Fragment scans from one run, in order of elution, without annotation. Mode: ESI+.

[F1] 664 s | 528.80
123.20  26 / 165.25  24 / 179.28  23 / 181.27  23 / 215.32  25 / 327.52  23 / 341.51  30 / 369.54  26 / 383.57  28 / 387.56  37 / 401.59  48 / 415.59  34 / 419.62  33 / 429.62  38 / 433.65  33 / 447.65  61 / 448.65  29 / 461.67  30 / 461.71  23 / 462.68  21 / 479.67  44 / 479.70  100 / 480.71  64 / 493.73  33 / 494.74  21 / 512.77  25 / 528.79  20 / 528.90  24

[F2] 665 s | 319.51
81.15  22 / 93.16  15 / 95.18  27 / 107.19  16 / 173.30  25 / 174.31  88 / 191.33  29 / 192.34  90 / 219.27  8 / 223.39  17 / 224.39  100 / 238.39  23 / 270.45  24 / 279.37  50 / 287.45  24 / 319.51  37 / 319.63  34

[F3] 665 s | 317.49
81.15  27 / 95.18  34 / 107.19  19 / 109.21  16 / 173.30  100 / 191.33  77 / 193.35  13 / 204.39  20 / 219.36  14 / 223.39  97 / 237.38  22 / 257.41  22 / 269.44  28 / 285.43  14 / 317.49  31 / 317.62  49

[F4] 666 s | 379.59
133.23  16 / 173.54  21 / 185.34  22 / 203.31  18 / 235.37  21 / 243.38  15 / 263.39  16 / 277.42  30 / 287.45  21 / 301.48  17 / 303.46  23 / 309.48  17 / 329.50  18 / 331.48  19 / 361.72  10 / 379.59  100 / 379.62  26 / 379.71  17

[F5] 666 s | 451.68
239.39  29 / 243.40  100 / 283.41  28 / 343.49  38 / 343.53  26 / 357.52  26 / 357.56  26 / 361.52  28 / 371.52  33 / 375.55  32 / 385.58  26 / 403.57  70 / 403.61  54 / 417.60  27 / 417.64  37 / 435.63  37 / 435.67  36

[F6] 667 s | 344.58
107.19  15 / 121.22  13 / 133.23  11 / 154.28  35 / 173.54  17 / 186.33  66 / 214.36  17 / 246.41  26 / 259.43  13 / 277.45  31 / 284.50  15 / 285.43  16 / 295.48  27 / 312.53  18 / 313.45  16 / 344.64  100 / 344.66  6

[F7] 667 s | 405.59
123.20  13 / 253.37  13 / 285.43  16 / 311.47  16 / 313.45  19 / 329.50  20 / 339.50  13 / 345.51  19 / 355.51  13 / 357.52  22 / 364.72  16 / 373.53  21 / 373.57  18 / 387.60  13 / 389.58  31 / 405.59  100 / 405.63  46 / 405.75  23

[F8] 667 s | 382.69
115.23  56 / 117.21  35 / 173.33  100 / 189.24  21 / 245.40  34 / 273.42  46 / 282.52  65 / 286.46  45 / 287.45  36 / 291.45  46 / 296.55  34 / 301.44  90 / 305.48  50 / 319.47  35 / 333.50  92 / 351.53  51 / 365.56  34 / 365.65  62

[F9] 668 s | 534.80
81.15  29 / 93.16  32 / 107.19  33 / 109.17  29 / 121.22  35 / 123.20  36 / 135.21  29 / 229.35  36 / 425.62  48 / 439.65  35 / 443.65  28 / 453.64  31 / 457.68  44 / 467.71  37 / 471.71  31 / 485.70  60 / 485.74  58 / 499.73  51 / 499.76  60 / 500.73  30 / 502.71  30 / 503.73  59 / 517.76  54 / 517.79  67 / 534.77  100 / 534.80  62 / 534.91  51 / 534.95  28

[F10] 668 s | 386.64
109.21  100 / 127.24  62 / 133.23  17 / 155.26  19 / 161.26  16 / 173.29  19 / 173.54  16 / 179.28  27 / 224.35  39 / 288.47  41 / 319.51  16 / 337.50  24 / 337.54  16 / 351.56  19 / 354.58  66 / 369.59  32 / 386.67  15 / 386.73  15

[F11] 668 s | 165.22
65.03  1 / 67.12  2 / 68.08  1 / 75.04  1 / 77.12  2 / 79.13  5 / 80.08  1 / 81.15  3 / 91.14  2 / 92.12  2 / 95.14  10 / 105.17  2 / 107.12  12 / 107.16  2 / 107.17  2 / 109.01  1 / 109.17  3 / 119.20  3 / 122.16  24 / 135.18  3 / 137.23  2 / 146.85  2 / 146.86  2 / 147.26  2 / 150.18  19 / 165.22  100 / 165.25  4 / 165.29  10

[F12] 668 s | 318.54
67.12  15 / 81.15  16 / 95.18  26 / 107.19  12 / 111.15  18 / 149.28  13 / 153.24  12 / 173.30  100 / 175.32  21 / 191.33  76 / 193.35  20 / 219.36  15 / 223.39  100 / 225.41  11 / 237.38  34 / 269.44  49

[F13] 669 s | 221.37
57.02  3 / 67.12  20 / 81.11  3 / 81.15  27 / 93.16  23 / 95.18  53 / 112.08  5 / 119.20  39 / 120.20  22 / 123.20  58 / 133.23  24 / 137.23  39 / 140.10  3 / 147.26  18 / 150.99  3 / 161.29  18 / 163.20  10 / 175.32  57 / 185.32  45 / 193.35  27 / 203.34  43 / 221.37  100

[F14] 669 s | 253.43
55.07  3 / 57.09  14 / 81.15  22 / 93.16  15 / 95.18  32 / 119.20  19 / 123.20  23 / 133.23  16 / 137.23  13 / 175.32  35 / 185.32  27 / 193.35  24 / 203.34  40 / 221.37  100 / 225.41  25 / 239.40  13 / 253.43  52

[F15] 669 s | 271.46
81.15  6 / 95.18  10 / 109.21  6 / 119.20  9 / 123.20  11 / 133.23  9 / 137.23  8 / 147.26  5 / 175.32  27 / 185.32  12 / 193.35  19 / 203.34  18 / 221.37  100 / 239.40  43 / 257.43  19 / 271.40  11

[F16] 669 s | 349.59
69.14  71 / 81.15  57 / 83.17  49 / 85.19  45 / 95.18  79 / 97.20  55 / 109.21  68 / 113.21  43 / 119.20  38 / 121.22  39 / 147.26  37 / 217.41  100 / 235.44  98 / 271.50  58 / 349.55  50 / 349.59  86 / 349.67  19

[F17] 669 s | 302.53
67.12  5 / 81.15  7 / 85.15  8 / 95.18  9 / 115.15  4 / 133.23  9 / 147.26  5 / 174.31  7 / 189.35  9 / 225.41  35 / 229.28  7 / 235.40  10 / 243.38  6 / 253.43  100 / 254.44  8 / 271.37  45 / 302.58  37 / 302.60  7

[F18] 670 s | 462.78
69.14  5 / 81.15  7 / 83.17  7 / 95.18  7 / 102.16  5 / 109.21  6 / 121.22  5 / 123.24  4 / 134.16  26 / 136.18  9 / 173.27  6 / 245.47  9 / 263.50  10 / 295.56  6 / 312.60  7 / 327.61  15 / 413.61  4 / 430.73  100 / 431.63  5 / 431.73  24 / 445.66  3 / 445.74  4 / 462.67  3 / 462.71  3 / 462.78  17 / 462.82  11 / 462.85  3

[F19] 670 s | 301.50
67.12  31 / 81.15  42 / 85.15  31 / 93.16  23 / 95.18  53 / 107.19  27 / 109.21  36 / 113.17  21 / 149.28  23 / 173.30  100 / 191.33  56 / 219.36  37 / 223.39  48 / 237.38  36 / 253.43  64 / 301.48  28

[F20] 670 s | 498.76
73.14  52 / 87.13  9 / 145.23  100 / 173.54  8 / 203.33  5 / 283.45  9 / 329.50  5 / 334.64  11 / 357.52  5 / 371.55  7 / 389.58  6 / 399.58  6 / 403.61  5 / 407.61  7 / 417.60  8 / 431.63  8 / 431.67  6 / 449.66  15 / 449.70  5 / 450.67  8 / 457.67  3 / 463.69  5 / 463.73  3 / 481.72  7 / 481.76  3 / 498.82  20

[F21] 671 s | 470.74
123.20  30 / 191.30  28 / 283.45  32 / 329.50  30 / 343.53  39 / 357.52  30 / 361.52  43 / 361.56  42 / 371.55  46 / 375.59  34 / 389.54  42 / 389.58  47 / 403.61  54 / 421.60  61 / 421.64  100 / 422.61  34 / 435.67  38 / 453.66  23 / 453.70  22

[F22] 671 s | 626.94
93.16  19 / 95.18  22 / 107.19  18 / 109.17  22 / 109.21  20 / 119.20  20 / 121.22  18 / 123.20  20 / 125.22  17 / 167.24  22 / 173.54  100 / 207.34  17 / 221.34  17 / 231.33  17 / 513.72  18 / 517.76  18 / 527.75  27 / 545.78  30 / 559.81  42 / 564.93  19 / 577.84  47 / 578.92  45 / 591.87  29 / 592.95  63 / 595.97  26 / 609.90  17 / 610.00  65 / 627.07  19

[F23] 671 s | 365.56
86.18  25 / 155.26  21 / 157.26  20 / 196.40  21 / 197.40  28 / 227.37  22 / 245.40  35 / 273.42  38 / 287.45  38 / 289.43  23 / 301.44  25 / 305.48  25 / 333.50  47 / 334.53  27 / 365.56  51 / 365.59  100 / 365.72  99

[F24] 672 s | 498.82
73.14  71 / 87.13  7 / 89.15  7 / 145.23  100 / 146.23  7 / 173.54  8 / 283.46  14 / 357.52  7 / 371.55  7 / 389.58  10 / 399.58  9 / 417.60  14 / 421.64  6 / 431.63  12 / 431.67  4 / 432.64  6 / 449.63  8 / 449.66  20 / 449.70  5 / 450.67  9 / 457.67  5 / 463.69  9 / 464.73  5 / 481.68  5 / 481.72  8 / 482.73  5 / 498.82  15 / 498.91  8

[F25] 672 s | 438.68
269.42  28 / 311.47  35 / 329.47  27 / 329.50  45 / 339.50  26 / 343.53  31 / 347.53  36 / 357.52  48 / 361.56  47 / 371.55  60 / 389.55  33 / 389.58  100 / 403.61  53 / 407.61  45 / 421.60  37 / 421.64  75 / 421.68  17 / 438.65  16 / 438.68  28

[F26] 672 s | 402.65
109.17  35 / 123.20  24 / 125.18  40 / 125.22  15 / 135.18  8 / 151.23  15 / 153.21  21 / 183.28  18 / 185.26  100 / 203.33  16 / 265.44  27 / 281.42  16 / 303.46  32 / 335.52  50 / 349.55  15 / 353.55  24 / 385.60  33 / 402.74  4

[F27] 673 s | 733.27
87.13  3 / 99.18  4 / 101.20  4 / 107.19  3 / 115.19  17 / 117.21  100 / 118.21  7 / 123.20  2 / 159.30  3 / 173.54  27 / 175.31  53 / 176.31  3 / 202.84  3 / 204.05  2 / 233.41  31 / 234.41  7 / 291.51  19 / 321.96  2 / 349.61  9 / 407.71  4 / 422.77  2 / 605.87  3 / 716.23  13 / 717.24  8 / 733.28  31

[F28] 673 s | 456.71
269.42  20 / 287.45  18 / 297.44  23 / 315.47  32 / 329.50  43 / 347.53  39 / 357.52  29 / 361.56  28 / 375.55  51 / 379.59  21 / 389.58  46 / 407.58  19 / 407.61  100 / 408.61  22 / 415.62  19 / 421.64  34 / 439.67  31 / 456.86  35

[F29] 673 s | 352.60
69.14  19 / 81.15  23 / 83.17  17 / 95.18  27 / 109.21  20 / 124.13  62 / 243.38  15 / 252.52  17 / 303.46  26 / 303.50  14 / 320.47  27 / 321.49  20 / 334.57  100 / 335.52  18 / 335.58  20 / 352.52  16 / 352.60  49 / 352.67  8

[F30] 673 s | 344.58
81.15  16 / 100.21  22 / 107.19  16 / 111.19  18 / 121.22  15 / 133.23  17 / 135.25  17 / 160.29  18 / 241.40  15 / 249.43  36 / 259.43  20 / 277.45  100 / 285.43  17 / 288.58  19 / 295.48  99 / 296.49  15 / 344.66  14 / 344.69  12

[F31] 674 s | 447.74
81.15  3 / 95.18  3 / 107.19  3 / 109.21  4 / 123.20  3 / 137.18  100 / 138.19  4 / 164.26  3 / 173.54  4 / 279.51  3 / 295.46  3 / 353.52  3 / 371.55  3 / 399.61  3 / 415.62  3 / 416.69  2 / 431.63  4 / 431.67  3 / 447.64  11 / 447.68  9 / 447.74  38

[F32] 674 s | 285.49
67.12  14 / 81.15  18 / 93.16  15 / 95.18  22 / 107.19  14 / 109.21  17 / 133.23  23 / 135.25  14 / 189.35  28 / 195.33  38 / 217.37  21 / 225.41  17 / 235.40  100 / 253.43  88 / 267.46  21 / 269.44  29

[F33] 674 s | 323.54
81.15  35 / 93.16  23 / 95.14  25 / 95.18  33 / 109.17  33 / 119.20  26 / 123.20  33 / 137.23  24 / 151.22  22 / 165.25  29 / 273.46  37 / 291.45  26 / 291.48  100 / 305.51  31 / 323.50  35 / 323.54  64

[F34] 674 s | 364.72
69.14  10 / 72.15  12 / 86.18  81 / 173.54  16 / 196.40  26 / 210.39  14 / 210.43  11 / 227.37  11 / 255.39  16 / 273.42  19 / 287.45  19 / 301.44  15 / 305.48  15 / 315.47  18 / 333.50  33 / 364.58  11 / 364.66  5 / 364.72  100

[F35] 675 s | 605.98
93.16  3 / 95.18  4 / 102.16  14 / 133.23  3 / 134.16  13 / 143.22  5 / 144.21  5 / 146.85  3 / 227.33  10 / 245.36  14 / 277.36  100 / 278.36  10 / 430.73  18 / 431.73  4 / 462.78  3 / 479.72  4 / 539.76  3 / 539.80  3 / 557.79  5 / 557.83  4 / 571.86  5 / 573.93  12 / 574.93  3 / 589.85  4 / 605.85  17 / 605.90  6 / 605.94  3 / 605.98  16

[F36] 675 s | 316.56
81.15  12 / 95.18  11 / 107.19  8 / 109.21  23 / 111.19  22 / 121.22  10 / 123.24  9 / 125.22  9 / 149.28  8 / 203.38  45 / 221.41  9 / 249.43  16 / 256.42  21 / 267.46  18 / 316.61  100 / 316.63  10

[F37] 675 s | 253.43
55.07  5 / 57.09  36 / 67.12  17 / 81.15  31 / 93.16  21 / 95.18  27 / 107.19  17 / 119.20  27 / 133.23  27 / 135.25  27 / 175.32  26 / 189.35  17 / 193.35  19 / 221.37  37 / 225.41  50 / 235.40  42 / 253.43  100

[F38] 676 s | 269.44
57.13  10 / 95.18  12 / 107.19  13 / 109.21  24 / 135.21  14 / 137.23  11 / 139.21  15 / 149.28  19 / 151.30  14 / 167.31  39 / 191.33  12 / 195.33  100 / 209.36  9 / 237.38  24 / 255.41  22 / 269.44  18

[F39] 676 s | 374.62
81.15  5 / 94.16  17 / 95.18  7 / 109.21  6 / 121.22  6 / 229.39  6 / 247.41  16 / 265.44  10 / 275.44  100 / 276.44  18 / 293.47  20 / 307.49  45 / 308.50  7 / 325.52  11 / 339.55  6 / 343.49  7 / 374.68  15 / 374.71  23

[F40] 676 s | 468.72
89.15  24 / 133.22  22 / 173.54  34 / 239.39  27 / 299.46  25 / 327.48  41 / 341.51  42 / 359.54  54 / 369.54  26 / 373.57  39 / 377.57  37 / 387.56  56 / 391.60  39 / 401.59  50 / 401.63  29 / 415.66  15 / 419.62  100 / 419.66  24 / 433.65  45 / 433.69  24 / 437.65  32 / 451.68  51 / 468.73  19

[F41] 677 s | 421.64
95.18  25 / 127.24  37 / 155.26  43 / 269.42  29 / 301.48  27 / 329.50  42 / 357.52  39 / 361.56  44 / 373.53  31 / 373.57  37 / 387.60  27 / 389.58  60 / 405.59  28 / 405.63  34 / 421.60  36 / 421.64  100 / 421.67  44 / 421.76  19 / 421.80  20

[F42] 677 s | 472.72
88.16  12 / 107.19  7 / 109.21  6 / 153.24  7 / 165.25  7 / 173.54  14 / 229.37  43 / 270.55  43 / 285.43  6 / 313.45  6 / 331.48  8 / 345.51  8 / 391.56  11 / 405.63  8 / 423.62  19 / 423.66  6 / 424.63  7 / 437.65  6 / 437.69  7 / 472.71  6 / 472.74  5 / 472.87  100 / 472.91  4

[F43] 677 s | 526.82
103.18  26 / 107.19  33 / 109.17  25 / 121.22  26 / 159.30  38 / 173.54  92 / 179.28  28 / 341.51  33 / 355.51  27 / 359.54  31 / 387.56  32 / 401.59  37 / 415.59  39 / 419.62  37 / 429.62  33 / 429.65  24 / 447.64  68 / 448.65  22 / 461.67  42 / 462.68  23 / 479.66  28 / 479.70  100 / 480.71  53 / 487.71  26 / 493.73  33 / 493.77  21 / 497.76  46 / 511.89  22

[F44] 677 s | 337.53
81.15  37 / 95.18  20 / 107.19  15 / 109.17  33 / 123.17  8 / 123.20  18 / 151.23  12 / 163.24  20 / 177.27  27 / 259.43  39 / 277.45  16 / 287.45  92 / 305.48  100 / 306.48  18 / 319.51  14 / 337.53  21 / 337.57  17 / 337.66  6

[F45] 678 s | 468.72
89.15  34 / 107.19  34 / 109.17  30 / 109.21  30 / 173.54  63 / 179.28  36 / 329.50  32 / 343.53  50 / 361.52  40 / 361.56  55 / 371.55  34 / 389.55  37 / 389.58  72 / 403.61  82 / 421.60  49 / 421.64  100 / 435.67  53 / 453.70  32 / 453.80  41

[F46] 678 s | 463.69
69.10  9 / 81.15  6 / 109.21  9 / 121.22  6 / 153.19  100 / 173.27  11 / 279.51  14 / 311.47  6 / 355.54  6 / 371.56  5 / 385.58  8 / 387.60  5 / 397.60  6 / 399.58  7 / 415.59  9 / 415.62  12 / 429.65  8 / 431.64  13 / 431.69  13 / 445.67  5 / 447.65  6 / 447.68  13 / 463.66  12 / 463.69  41 / 463.72  9 / 463.75  31

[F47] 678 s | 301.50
81.15  7 / 95.18  9 / 97.16  8 / 107.19  9 / 113.17  8 / 125.18  7 / 149.28  10 / 167.31  45 / 201.33  10 / 209.36  12 / 219.36  12 / 237.38  29 / 241.42  7 / 253.43  11 / 255.41  100 / 301.59  15

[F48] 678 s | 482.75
109.21  30 / 123.20  22 / 173.54  44 / 313.49  22 / 341.51  28 / 355.54  43 / 359.54  26 / 373.53  32 / 373.57  58 / 383.57  36 / 387.60  35 / 391.60  24 / 401.59  52 / 405.63  32 / 415.62  47 / 415.66  17 / 433.62  42 / 433.65  100 / 434.66  25 / 447.68  42 / 448.69  18 / 451.68  21 / 465.67  16 / 465.71  57 / 466.71  23 / 482.75  25

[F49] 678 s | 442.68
273.42  45 / 301.44  56 / 305.48  36 / 315.47  56 / 319.47  28 / 333.50  77 / 343.49  32 / 347.53  33 / 351.53  28 / 361.52  72 / 365.56  40 / 375.55  47 / 375.59  33 / 393.58  100 / 401.59  29 / 425.64  46 / 442.66  29 / 442.73  51 / 442.83  24

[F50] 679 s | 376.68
67.12  30 / 71.12  56 / 71.16  23 / 81.15  36 / 95.18  26 / 109.21  49 / 125.22  29 / 155.26  55 / 159.27  28 / 173.29  100 / 173.54  25 / 187.32  97 / 203.33  28 / 241.42  35 / 277.49  42 / 345.51  28 / 376.69  18

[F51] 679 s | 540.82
95.18  42 / 109.17  41 / 135.21  37 / 153.24  40 / 167.24  39 / 169.25  39 / 181.27  40 / 183.28  40 / 195.29  43 / 270.55  60 / 327.52  41 / 341.51  44 / 401.59  43 / 415.62  44 / 429.62  41 / 433.65  51 / 443.65  55 / 447.68  41 / 461.67  85 / 475.67  32 / 475.70  67 / 476.71  31 / 493.70  62 / 493.73  100 / 494.74  89 / 507.72  42 / 507.76  57 / 508.77  35

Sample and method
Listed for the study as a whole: Synechococcus, environmental samples
Mass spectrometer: Orbitrap ID-X
Sample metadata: method: Orbitrap ID-X, positive mode, MS2; extract: PPL solid-phase extraction
Study: DOM Interlab-LCMS 2021 - lab13
Repository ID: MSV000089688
